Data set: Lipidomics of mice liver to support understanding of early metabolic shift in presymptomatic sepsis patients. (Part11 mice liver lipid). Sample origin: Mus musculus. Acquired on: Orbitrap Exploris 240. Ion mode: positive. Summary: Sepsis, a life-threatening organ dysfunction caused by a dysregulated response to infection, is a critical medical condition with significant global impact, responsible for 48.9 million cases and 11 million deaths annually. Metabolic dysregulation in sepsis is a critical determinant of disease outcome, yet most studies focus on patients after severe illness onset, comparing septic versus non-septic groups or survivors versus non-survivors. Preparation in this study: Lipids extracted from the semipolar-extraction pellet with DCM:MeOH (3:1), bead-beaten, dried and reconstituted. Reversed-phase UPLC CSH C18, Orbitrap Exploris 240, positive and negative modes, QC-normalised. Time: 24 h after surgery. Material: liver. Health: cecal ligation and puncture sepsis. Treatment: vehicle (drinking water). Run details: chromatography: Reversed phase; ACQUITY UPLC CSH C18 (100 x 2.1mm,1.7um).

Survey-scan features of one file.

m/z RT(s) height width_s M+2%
221.170 33 1.0e6 3 -
241.215 33 6.8e5 3 -
441.333 33 5.3e5 3 -
276.158 33 3.3e5 3 -
265.196 33 3.2e5 3 -
470.368 33 1.8e5 3 -
768.537 33 8.1e5 3 -
256.851 33 6.0e5 3 -
362.759 33 5.4e5 3 -
235.185 33 3.5e5 3 -
469.363 33 2.2e5 3 -
315.204 33 2.0e5 3 -
302.196 34 1.2e6 3 -
346.222 34 1.1e6 3 -
432.281 34 4.9e5 3 -
520.333 34 3.0e5 3 -
629.401 34 2.6e5 2 -
564.359 34 2.2e5 3 -
652.412 34 2.0e5 3 -
608.385 34 1.9e5 2 -
283.175 35 1.1e6 3 -
344.228 35 5.7e5 2 -
327.201 35 4.1e5 2 -
476.306 35 3.3e5 3 -
227.451 38 1.2e6 7 -
367.269 39 1.6e6 3 -
292.263 39 9.0e5 3 -
384.295 40 1.0e6 3 -
583.878 40 9.0e5 4 -
442.337 40 1.2e6 3 -
252.079 40 6.4e5 2 -
357.215 41 1.1e6 3 -
228.196 41 8.9e5 3 -
348.202 41 6.9e5 2 -
668.452 41 3.2e5 2 -
250.178 41 2.8e5 3 -
571.283 42 1.1e6 4 -
304.175 42 1.0e6 3 -
268.999 42 1.5e6 3 -
308.028 42 7.9e5 3 -
214.918 42 3.2e5 3 -
297.106 43 7.8e5 4 -
627.385 44 1.8e6 3 -
477.380 44 1.6e6 4 -
219.095 44 1.2e6 4 -
486.266 44 1.2e6 4 -
502.280 44 5.2e5 4 -
867.371 44 1.1e6 3 -
277.107 44 8.6e5 3 -
559.320 44 8.5e5 4 -
227.449 44 8.0e5 3 -
475.269 44 7.5e5 3 -
736.353 45 2.1e6 3 -
473.264 45 2.1e6 3 -
514.297 45 1.8e6 4 -
325.027 45 1.7e6 3 -
223.064 45 1.4e6 4 -
489.328 45 8.7e5 5 -
851.397 45 7.9e5 3 -
483.646 45 7.5e5 5 -
910.492 45 7.3e5 3 -
996.600 46 1.1e6 3 -
250.099 46 1.7e6 2 -
498.804 46 1.5e6 4 -
252.097 46 5.0e5 3 -
219.712 46 4.2e5 5 -
724.967 47 5.1e5 3 -
804.490 48 1.8e5 9 -
281.111 48 3.2e5 3 -
429.227 48 2.4e5 3 -
455.785 49 3.6e5 4 -
910.563 49 3.0e5 3 -
214.253 49 1.7e5 3 -
273.185 50 4.1e5 5 -
221.154 50 2.3e5 3 -
472.306 50 1.9e5 4 -
253.180 51 2.5e5 3 -
452.322 52 6.7e5 3 -
397.201 52 4.0e5 3 -
414.228 52 3.6e5 4 -
414.373 52 2.0e5 3 -
470.290 52 1.1e6 3 -
640.393 52 8.1e5 3 -
567.364 52 6.8e5 3 -
337.075 52 6.5e5 3 14
299.062 52 4.9e5 3 15
225.043 52 3.5e5 4 -
353.049 52 3.0e5 3 -
566.324 52 2.4e5 3 -
442.259 52 2.1e5 3 -
427.265 52 1.8e5 4 -
506.267 53 1.2e6 3 34
433.178 53 1.1e6 3 34
297.082 53 7.1e5 3 13
478.236 53 3.7e5 3 33
704.515 53 3.7e5 5 13
450.204 53 2.9e5 3 23
748.541 53 2.8e5 4 -
224.063 53 2.5e5 3 -
225.060 53 2.4e5 4 -
331.217 53 2.1e5 3 -
266.150 54 1.0e6 3 -
210.087 54 8.9e5 5 -
542.324 54 6.1e5 4 -
660.489 54 4.8e5 4 11
263.121 54 2.3e5 4 -
616.463 55 5.0e5 5 8
578.040 55 2.1e5 6 -
572.437 56 5.7e5 5 7
428.389 56 2.4e5 3 -
518.324 56 1.5e6 4 -
528.411 56 6.3e5 5 7
350.892 56 2.0e5 16 -
334.178 56 1.8e5 3 -
597.375 57 2.4e5 4 -
484.384 58 5.8e5 5 -
360.274 58 2.2e5 4 -
806.583 58 1.9e5 4 -
440.358 59 6.2e5 9 -
762.558 59 3.8e5 4 -
388.306 59 3.7e5 4 -
503.114 59 3.2e5 4 -
457.252 59 2.9e5 3 -
590.322 59 1.1e6 3 11
652.292 59 6.9e5 3 -
372.311 59 5.9e5 5 -
718.531 59 4.4e5 5 15
309.242 59 2.7e5 7 -
468.308 59 2.4e5 3 -
386.327 59 1.8e5 4 -
606.296 59 1.6e5 7 -
850.542 60 7.1e5 6 16
674.505 60 5.9e5 5 -
349.235 60 4.8e5 4 -
425.775 60 3.1e5 3 -
442.295 60 2.7e5 3 -
369.206 60 1.6e5 4 -
351.252 61 3.2e5 3 -
365.209 61 1.8e5 5 -
311.258 61 1.8e5 5 -
430.405 61 8.3e5 3 -
277.216 61 6.7e5 5 -
630.479 61 6.4e5 4 -
548.275 61 5.6e5 3 -
564.239 61 4.1e5 3 -
472.343 61 3.8e5 3 -
521.657 61 3.0e5 5 -
385.274 61 2.6e5 4 -
632.227 61 2.2e5 3 -
374.327 61 1.9e5 3 -
586.453 62 7.5e5 5 -
566.322 62 5.8e5 4 -
355.284 62 5.1e5 4 -
781.982 62 4.7e5 5 -
418.353 62 3.8e5 4 -
628.292 62 2.9e5 5 -
295.227 62 2.7e5 6 -
293.211 62 2.5e5 5 -
236.168 62 1.7e5 7 -
275.201 63 1.5e6 4 -
395.277 63 4.0e5 4 -
398.326 63 3.1e5 5 -
494.324 63 2.1e6 4 -
542.426 63 7.5e5 5 -
446.399 63 3.6e5 4 -
420.154 63 3.4e5 3 -
656.255 63 2.3e5 4 -
281.051 64 1.8e6 3 17
225.043 64 1.7e6 3 -
448.342 64 1.5e6 4 -
224.063 64 1.2e6 3 -
300.061 64 1.2e6 3 -
355.070 64 1.1e6 3 -
225.060 64 9.5e5 3 -
604.293 64 9.5e5 4 -
558.296 64 8.9e5 3 -
301.058 64 7.4e5 3 -
448.185 64 7.0e5 3 -
396.332 64 5.0e5 9 -
203.086 64 5.0e5 5 -
248.059 64 3.7e5 3 -
672.280 64 3.5e5 3 -
658.291 64 3.1e5 3 -
207.033 64 2.8e5 3 -
389.397 64 2.2e5 71 -
630.296 64 2.1e5 3 -
478.177 64 1.9e5 3 -
734.249 64 1.8e5 3 -
406.138 64 1.7e5 4 -
498.400 65 7.4e5 5 -
233.190 65 3.6e5 3 -
540.240 65 2.3e5 2 -
379.306 65 1.8e5 8 -
224.128 65 1.0e6 149 -
620.358 65 3.6e5 2 -
352.306 65 1.7e5 9 -
454.374 66 6.7e5 4 -
335.279 66 4.2e5 4 43
410.348 67 5.4e5 4 -
291.253 67 3.1e5 3 -
